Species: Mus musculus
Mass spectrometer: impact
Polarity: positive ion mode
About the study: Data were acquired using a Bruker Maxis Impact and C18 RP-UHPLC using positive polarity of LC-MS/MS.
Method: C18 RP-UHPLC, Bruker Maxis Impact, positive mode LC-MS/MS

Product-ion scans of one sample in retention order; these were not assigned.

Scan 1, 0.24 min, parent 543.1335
mass|rel_int
148.004|3
163.978|3
185.958|6
201.934|38
202.932|2
203.052|6
203.931|6
274.035|2
291.068|3
348.009|3
363.986|19
365.106|100
365.983|2
366.108|9
541.174|4
543.132|70

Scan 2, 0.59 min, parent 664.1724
mass|rel_int
136.062|7
177.033|13
231.043|8
232.081|9
259.111|8
261.125|7
293.099|23
412.146|11
437.152|77
438.156|14
439.153|8
491.161|6
535.131|12
548.185|10
566.194|100
567.198|28
568.193|14
664.173|31

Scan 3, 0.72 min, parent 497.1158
mass|rel_int
130.048|7
136.061|100
137.063|8
142.084|4
175.051|4
177.032|18
184.098|6
231.044|7
259.109|4
261.126|8
293.099|10
335.082|4
341.092|4
348.070|15
349.069|3
428.037|5
437.153|16
438.153|4

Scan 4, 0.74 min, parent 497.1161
mass|rel_int
130.050|8
136.061|100
137.064|8
142.086|4
159.058|3
177.032|19
184.095|3
231.042|7
259.112|4
261.126|8
292.088|3
293.098|9
334.125|4
335.083|4
348.070|13
428.037|7
437.151|16
438.155|4

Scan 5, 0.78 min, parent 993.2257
mass|rel_int
159.059|7
177.034|5
250.093|8
306.074|10
348.069|11
419.109|6
437.152|23
464.126|30
465.133|5
517.121|5
548.180|7
566.195|100
567.197|28
568.196|11
646.161|21
647.173|6
864.178|8
993.224|36

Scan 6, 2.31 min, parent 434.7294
mass|rel_int
110.068|7
130.050|16
136.061|100
137.062|8
154.940|7
243.089|5
335.065|7
341.124|7
359.066|6
359.137|6
396.091|6
397.016|16

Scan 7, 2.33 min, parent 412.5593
mass|rel_int
136.060|100
136.928|7
137.064|6
154.943|7
169.129|4
172.952|6
190.961|4
317.052|7
335.066|5
359.066|9
373.087|4
397.026|18

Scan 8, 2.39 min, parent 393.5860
mass|rel_int
97.027|2
98.985|2
136.061|100
137.062|7
172.086|5
178.071|7
198.068|3
198.102|3
204.087|2
216.076|5
226.098|2
232.082|4
243.087|18
254.128|3
334.095|3
341.124|11
342.125|3
359.134|9

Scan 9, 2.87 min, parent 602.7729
mass|rel_int
84.080|11
110.071|44
129.101|100
130.104|10
136.075|13
159.092|8
195.112|8
197.104|6
225.098|21
240.134|8
242.151|7
270.120|36
353.182|17
357.153|20
371.193|25
428.189|15
546.249|9
602.773|27

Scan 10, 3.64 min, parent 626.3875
mass|rel_int
129.101|5
155.082|4
212.103|14
249.098|3
297.191|11
325.187|15
326.191|2
410.277|4
438.271|9
475.991|2
478.987|2
541.005|10
551.357|3
559.022|4
622.030|4
623.032|100
624.032|27
626.389|8

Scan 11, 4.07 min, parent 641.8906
mass|rel_int
86.096|20
123.056|24
143.118|25
145.061|24
202.083|38
260.196|17
280.164|12
287.171|35
298.174|27
315.164|13
372.189|13
383.264|11
393.250|11
411.259|14
524.342|11
554.246|100
555.246|20
572.256|33

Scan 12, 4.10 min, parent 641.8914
mass|rel_int
86.096|4
123.053|3
143.116|2
147.112|2
183.145|2
202.081|4
280.165|2
287.172|4
389.221|2
393.250|3
411.260|2
552.231|100
553.236|23
554.237|9
570.240|42
571.244|11
572.253|16
588.253|10
